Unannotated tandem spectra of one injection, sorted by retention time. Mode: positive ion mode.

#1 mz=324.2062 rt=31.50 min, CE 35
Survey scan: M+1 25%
m/z (Th):
212.1799 268.1462
Abundance:
24 1000

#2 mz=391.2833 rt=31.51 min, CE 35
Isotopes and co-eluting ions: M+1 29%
m/z (Th):
148.9723 149.8969 167.0434 168.1031 257.1389 261.1492 262.0145 263.9573 279.0403 280.3216 286.3110 322.9590 350.9512 371.6682 374.1434 375.1740
Abundance:
607 430 1000 562 255 84 119 100 458 767 89 595 374 311 135 127

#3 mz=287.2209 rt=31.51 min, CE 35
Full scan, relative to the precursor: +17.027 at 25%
m/z (Th):
131.1676 149.9928 163.0309 174.9659 181.0334 182.9039 186.9899 201.0274 214.2403 222.8749 225.0347 231.1658 241.1146 243.0560 245.8396 259.2802 269.2320 274.7100
Abundance:
247 255 280 179 173 121 217 211 107 175 186 102 238 100 384 243 1000 177

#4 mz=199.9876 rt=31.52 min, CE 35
m/z (Th):
82.0012 82.9964 83.8803 98.0113 122.9179 129.0534 138.9947 139.8648 158.9417 183.0177
Abundance:
11 10 15 18 14 17 16 18 1000 17

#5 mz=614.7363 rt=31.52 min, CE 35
m/z (Th):
222.1175 349.1554 356.0909 428.0935 436.1118 457.2823 567.0694 568.7589 587.3272 595.9827 597.4647
Abundance:
209 87 269 143 1000 246 723 309 204 254 131

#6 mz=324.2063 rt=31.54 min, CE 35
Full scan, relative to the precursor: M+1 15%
m/z (Th):
212.0208 268.1374
Abundance:
33 1000

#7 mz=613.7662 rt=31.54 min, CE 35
m/z (Th):
281.9857 311.1882 356.2088 455.5002 503.8829 531.0580 557.8644 559.0427 594.8858 605.3740
Abundance:
227 553 257 237 211 491 521 242 227 1000

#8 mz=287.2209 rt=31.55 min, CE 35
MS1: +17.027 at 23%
m/z (Th):
125.0268 160.9281 163.1643 173.0388 175.9390 176.9847 187.0109 219.2502 224.9734 226.0762 229.1307 241.0649 243.2151 245.8388 258.1374 258.9450 269.1425 270.0984
Abundance:
62 41 93 48 82 62 54 71 84 61 53 97 176 222 218 244 1000 60

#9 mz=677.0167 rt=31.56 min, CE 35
m/z (Th):
578.8528 610.8311
Abundance:
548 1000

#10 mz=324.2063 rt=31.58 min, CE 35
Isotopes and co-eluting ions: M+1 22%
m/z (Th):
212.1510 268.1788
Abundance:
37 1000

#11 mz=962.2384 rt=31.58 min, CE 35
m/z (Th):
902.7076 915.5287 943.3448
Abundance:
153 277 1000

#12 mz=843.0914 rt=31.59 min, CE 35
m/z (Th):
244.7822 254.6596 288.2126 791.1402
Abundance:
214 353 234 1000

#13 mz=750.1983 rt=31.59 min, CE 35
m/z (Th):
586.0023 671.7514
Abundance:
1000 348

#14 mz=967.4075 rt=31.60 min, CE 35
m/z (Th):
736.9525 838.8790 898.6612 916.5361 959.1044
Abundance:
550 550 891 1000 427

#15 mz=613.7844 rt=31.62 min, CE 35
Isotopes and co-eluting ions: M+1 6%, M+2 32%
m/z (Th):
285.7122 455.2661 514.7614 540.9536 559.4429 578.9946 584.5842 595.2294
Abundance:
244 231 405 226 996 1000 347 466

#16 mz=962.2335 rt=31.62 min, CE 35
m/z (Th):
836.0295 914.6132 916.4235 926.4317
Abundance:
261 1000 801 491

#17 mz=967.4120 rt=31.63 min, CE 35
m/z (Th):
571.1318 909.3841 949.8483 951.0532
Abundance:
274 274 1000 561

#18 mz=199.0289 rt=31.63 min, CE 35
m/z (Th):
69.0650 80.9495 82.9325 93.1236 95.0310 97.0495 100.0564 106.9078 109.0638 110.9958 114.0598 121.0681 124.9799 152.9724 157.9358 163.1384 171.1783 181.0684
Abundance:
75 98 246 61 80 228 77 100 75 167 56 168 109 53 1000 57 54 277

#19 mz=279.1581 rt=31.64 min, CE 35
m/z (Th):
149.1058 166.9737 171.2167 202.9097 204.9215 221.1185 232.8727 237.2911 243.0974 251.3030 261.1075 261.9748
Abundance:
164 158 17 26 1000 74 135 69 58 16 164 12

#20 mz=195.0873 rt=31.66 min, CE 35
m/z (Th):
96.9005 106.9088 110.1505 132.9978 136.0849 137.9189 139.0757 151.0215 152.9071 153.9749 166.9377
Abundance:
14 34 11 141 42 1000 57 206 13 213 36

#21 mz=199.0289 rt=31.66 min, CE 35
m/z (Th):
71.9195 82.9312 88.0218 92.9444 97.0860 99.9620 106.8807 109.0322 111.0381 120.8995 121.9336 128.0037 143.0608 157.9827 161.1018 163.1179 181.0868 184.1619
Abundance:
71 148 39 30 114 127 37 79 161 194 24 50 35 1000 30 52 117 27

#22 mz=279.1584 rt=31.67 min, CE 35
m/z (Th):
131.1053 135.0712 149.1217 151.1745 166.9502 203.0410 204.9238 211.2519 221.0258 238.7712 243.1380 256.8405 261.1325 262.0913
Abundance:
54 44 165 11 229 23 1000 30 28 15 53 15 185 20

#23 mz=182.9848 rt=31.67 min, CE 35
m/z (Th):
139.0640 141.8495 165.0524
Abundance:
16 1000 12

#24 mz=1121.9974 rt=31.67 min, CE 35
m/z (Th):
455.0464 556.1835 646.1011 677.8221 713.1672 758.3345 771.0862 777.9650 791.4232 859.2576 877.9635 879.0619 890.0449 891.0995 966.5916 971.2012 990.0305 991.2981
Abundance:
24 110 106 29 47 169 35 16 106 75 130 144 249 30 20 74 1000 116

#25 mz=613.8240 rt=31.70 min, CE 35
m/z (Th):
159.9997 221.0122 428.4698 474.0121 499.8951 591.6207 596.4621 604.8654
Abundance:
78 451 79 718 408 1000 444 786

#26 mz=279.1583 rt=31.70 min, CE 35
m/z (Th):
149.1023 166.9350 192.9348 204.8062 220.8808 223.1604 238.1035 243.2071 251.3111 261.2416
Abundance:
240 273 30 1000 15 47 30 30 63 199

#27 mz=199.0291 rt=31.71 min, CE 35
m/z (Th):
80.9741 82.9791 83.9731 93.0028 97.0594 97.9266 100.0042 107.0248 108.9216 110.9710 114.0704 120.9870 124.9806 128.0409 158.0117 163.0946 171.0162 181.1359
Abundance:
46 118 49 137 307 51 70 73 36 220 68 94 83 106 1000 48 35 181

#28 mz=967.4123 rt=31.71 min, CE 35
m/z (Th):
921.8591
Abundance:
1000

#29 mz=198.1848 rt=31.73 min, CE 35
m/z (Th):
67.0959 69.0100 71.0408 80.8914 82.9892 93.0152 94.9605 96.9738 98.9315 99.9795 120.9579 128.0813 142.0531 156.1983 156.9608 163.1252 179.9442 181.0677
Abundance:
137 201 120 254 498 264 326 1000 120 228 776 400 136 296 168 120 116 142

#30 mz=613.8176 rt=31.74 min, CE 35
m/z (Th):
221.0780 229.8486 309.2616 426.8782 484.4000 520.0975 577.8752 586.1045 596.0293
Abundance:
196 1000 440 332 253 559 456 542 103

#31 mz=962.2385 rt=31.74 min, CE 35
m/z (Th):
440.5058 730.7169 834.5495 923.3847 934.6972
Abundance:
281 163 415 498 1000

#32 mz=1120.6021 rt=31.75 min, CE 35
m/z (Th):
666.2499 755.9380 990.2616 1042.5769
Abundance:
904 711 1000 190

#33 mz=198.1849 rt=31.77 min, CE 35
m/z (Th):
69.0273 81.0281 82.9807 93.1164 94.9435 97.0496 100.0424 106.9874 109.9288 110.8615 113.9878 121.0957 123.0442 128.1170 156.0959 156.9199 170.0638 180.0272
Abundance:
167 250 867 249 404 1000 311 400 205 174 419 597 147 450 238 276 151 596

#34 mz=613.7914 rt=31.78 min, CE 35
m/z (Th):
354.7383 445.3414 462.1455 525.7051 558.8905 577.2880 595.3129
Abundance:
424 424 950 371 282 838 1000

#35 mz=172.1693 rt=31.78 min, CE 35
m/z (Th):
129.8282 130.8794 148.9822 154.0021
Abundance:
45 1000 43 578

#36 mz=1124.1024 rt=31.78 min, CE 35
m/z (Th):
767.8461 781.5098 891.0109 992.2812
Abundance:
870 189 722 1000

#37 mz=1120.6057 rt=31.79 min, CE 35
m/z (Th):
767.0754
Abundance:
1000

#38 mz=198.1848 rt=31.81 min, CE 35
m/z (Th):
79.0140 81.0002 82.9707 85.9435 92.9930 94.9735 96.9027 99.9116 105.0093 106.9178 114.0965 120.9989 125.0929 128.1277 142.1441 156.8620 163.1272 179.9187
Abundance:
155 351 553 236 328 321 1000 220 134 522 332 381 196 196 195 858 406 318

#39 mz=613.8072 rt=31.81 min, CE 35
m/z (Th):
490.3463 524.2542 532.5201 549.4638 553.1662 559.9501 567.7986 571.7856 578.8087 596.4724 604.2796
Abundance:
377 414 516 357 165 515 288 165 231 275 1000

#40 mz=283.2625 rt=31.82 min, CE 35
m/z (Th):
89.0851 132.9258 135.0528 141.0218 149.1170 163.1211 177.1182 183.0730 213.2338 223.0411 225.0543 227.0615 237.1871 241.2329 241.9376 247.2681 265.1291 266.1769
Abundance:
36 66 50 34 35 110 144 49 35 44 51 51 42 138 103 299 1000 74

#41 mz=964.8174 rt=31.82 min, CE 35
m/z (Th):
893.2790 920.4084 921.7744
Abundance:
596 1000 409

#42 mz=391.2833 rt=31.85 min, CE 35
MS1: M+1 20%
m/z (Th):
149.1804 149.8813 167.9780 261.3070 279.8183 307.2262 322.1681 374.3532 383.0793
Abundance:
57 64 317 87 420 279 165 1000 615

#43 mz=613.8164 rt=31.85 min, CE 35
m/z (Th):
397.2220 579.0198 582.2097 595.0170 596.2744
Abundance:
352 1000 814 337 297

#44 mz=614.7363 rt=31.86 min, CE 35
m/z (Th):
381.3368 538.7010 567.8917
Abundance:
110 1000 254

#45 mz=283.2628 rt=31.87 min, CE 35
m/z (Th):
94.8975 108.9379 111.0058 120.9708 123.1257 133.0303 135.0186 148.9739 157.0255 171.0862 176.8720 187.2236 190.8160 205.1673 224.7385 237.1889 241.8563 265.1793
Abundance:
33 29 38 55 44 111 77 47 27 66 111 36 29 34 38 37 117 1000

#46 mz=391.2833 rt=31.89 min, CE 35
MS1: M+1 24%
m/z (Th):
121.1546 141.1537 149.0230 149.9675 166.8221 167.9842 178.9804 261.0457 261.9308 278.9960 280.0192 318.1018 329.9757 346.1796 347.2421 360.1354 363.9422 375.1972
Abundance:
48 135 851 608 638 393 83 424 124 838 1000 58 38 82 78 63 146 173

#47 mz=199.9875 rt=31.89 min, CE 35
m/z (Th):
83.9364 158.9224 182.1869
Abundance:
12 1000 26

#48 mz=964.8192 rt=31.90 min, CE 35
m/z (Th):
401.9861 886.6115 902.0237 928.4984 946.8549
Abundance:
709 209 271 278 1000

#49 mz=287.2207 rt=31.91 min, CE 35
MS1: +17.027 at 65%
m/z (Th):
109.0051 153.0569 158.9444 175.1730 214.0445 215.1920 225.1083 229.0437 246.2347 259.2111 269.2744 269.9742
Abundance:
34 86 78 64 149 113 240 78 233 570 1000 43

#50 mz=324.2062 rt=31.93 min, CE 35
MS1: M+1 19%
m/z (Th):
212.0563 268.1663
Abundance:
30 1000

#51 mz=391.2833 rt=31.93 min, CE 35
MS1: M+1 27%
m/z (Th):
100.1096 150.1247 166.8331 260.2871 261.2107 270.8494 278.9370 279.8630 305.2427 315.7768
Abundance:
136 1000 454 726 414 314 433 611 857 305

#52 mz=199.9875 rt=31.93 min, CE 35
m/z (Th):
83.0520 98.2363 158.3312 158.9422 172.1295 180.3416 181.3233 182.3219
Abundance:
14 16 33 1000 18 86 59 36

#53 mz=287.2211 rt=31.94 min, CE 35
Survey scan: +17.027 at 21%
m/z (Th):
144.8972 160.9101 174.9737 187.1029 199.0710 214.1877 222.9280 225.0045 228.1762 233.1430 240.8332 244.8073 245.8849 246.9778 266.2435 267.0362 269.2339 270.1673
Abundance:
219 311 96 93 238 123 94 270 150 168 148 246 147 122 181 99 1000 273

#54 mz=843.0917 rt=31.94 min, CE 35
m/z (Th):
357.7742 396.4718 471.9697 723.7524 824.6967
Abundance:
1000 247 709 191 456

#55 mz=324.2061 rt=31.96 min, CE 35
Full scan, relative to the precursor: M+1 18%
m/z (Th):
212.0902 268.2309
Abundance:
30 1000

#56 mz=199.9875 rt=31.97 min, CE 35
m/z (Th):
158.9309 182.0816
Abundance:
1000 17

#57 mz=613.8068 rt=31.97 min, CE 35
m/z (Th):
191.8682 381.6821 418.3316 427.7357 525.0742 595.3457 597.7449
Abundance:
226 738 207 620 1000 320 226

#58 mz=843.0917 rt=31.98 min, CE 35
m/z (Th):
313.2095 532.7822 596.2635 616.8605 624.7404 644.4180 799.7028 821.1851 823.8605 824.8182 825.6839 833.3724
Abundance:
119 104 221 334 159 272 117 151 1000 207 296 511

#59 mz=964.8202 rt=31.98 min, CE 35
m/z (Th):
288.6949 708.7847 791.2880 838.7505 884.2437
Abundance:
1000 837 590 277 501

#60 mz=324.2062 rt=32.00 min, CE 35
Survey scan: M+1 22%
m/z (Th):
212.1194 268.1133
Abundance:
35 1000

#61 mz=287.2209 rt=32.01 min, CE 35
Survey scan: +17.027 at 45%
m/z (Th):
104.8987 159.0968 172.9926 174.8712 227.1571 231.1043 243.0301 270.2543
Abundance:
323 165 1000 315 532 568 165 209

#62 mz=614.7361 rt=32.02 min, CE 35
m/z (Th):
390.0746 399.3549 428.4791 502.1903 591.6616 596.0096 597.2261 598.0023
Abundance:
892 433 304 1000 620 376 715 415

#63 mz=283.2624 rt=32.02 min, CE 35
m/z (Th):
89.0752 97.0627 110.9156 120.9603 123.1056 133.0291 135.0295 148.9609 151.0613 168.9516 177.1768 205.0979 213.1336 241.2771 242.0425 247.2032 255.2875 265.2739
Abundance:
37 95 61 48 121 112 31 72 112 76 74 29 68 175 277 300 62 1000

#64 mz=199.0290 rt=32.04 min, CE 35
m/z (Th):
69.0268 78.9237 82.9208 83.8927 92.9897 94.9730 96.1304 96.9474 107.0069 110.9799 121.1622 123.0455 139.1647 155.9012 157.9329 163.1409 180.1775 181.0301
Abundance:
40 52 109 37 91 102 76 159 55 200 84 36 101 47 1000 88 53 302

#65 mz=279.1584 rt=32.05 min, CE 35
m/z (Th):
148.9424 166.9413 203.1012 204.7629 223.1294 233.0069 243.0060 251.1661 261.1377
Abundance:
115 33 26 1000 31 51 13 21 120

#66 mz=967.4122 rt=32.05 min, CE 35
m/z (Th):
897.6461
Abundance:
1000

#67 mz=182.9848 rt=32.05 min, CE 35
m/z (Th):
141.8480 165.0997
Abundance:
1000 49

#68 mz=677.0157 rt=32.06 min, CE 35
m/z (Th):
260.7512 618.2636 638.2432 650.6359 664.2020 667.9576
Abundance:
74 493 222 1000 587 374

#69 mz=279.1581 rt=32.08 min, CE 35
m/z (Th):
86.8656 141.0609 149.0725 152.1447 166.9859 195.1819 202.9989 212.1418 215.0460 223.0070 233.2088 235.8315 238.9952 251.1246 256.0421 261.2148 262.2540 270.1124
Abundance:
227 157 1000 185 730 81 172 176 54 79 77 91 167 362 147 707 88 89

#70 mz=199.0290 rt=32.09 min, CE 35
m/z (Th):
67.0857 82.9711 95.9097 97.0269 157.9968 163.1405 181.0174
Abundance:
129 58 187 155 1000 136 384

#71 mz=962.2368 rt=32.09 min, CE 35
m/z (Th):
931.7466
Abundance:
1000

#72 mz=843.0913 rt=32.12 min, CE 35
m/z (Th):
537.7300 631.4752 750.4745
Abundance:
224 275 1000

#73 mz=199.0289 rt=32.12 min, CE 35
m/z (Th):
70.9193 80.9909 82.9902 92.9176 97.0166 98.0053 100.0776 106.9776 111.1168 114.1060 121.0911 124.9975 128.0604 135.0538 157.9955 162.9247 177.8992 181.1353
Abundance:
48 99 185 65 167 56 54 129 165 81 130 44 52 102 1000 88 32 262

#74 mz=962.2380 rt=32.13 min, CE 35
m/z (Th):
714.3583
Abundance:
1000

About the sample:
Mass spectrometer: LTQ-FT (Thermo Fisher Scientific)
Run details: blank or medium control
Data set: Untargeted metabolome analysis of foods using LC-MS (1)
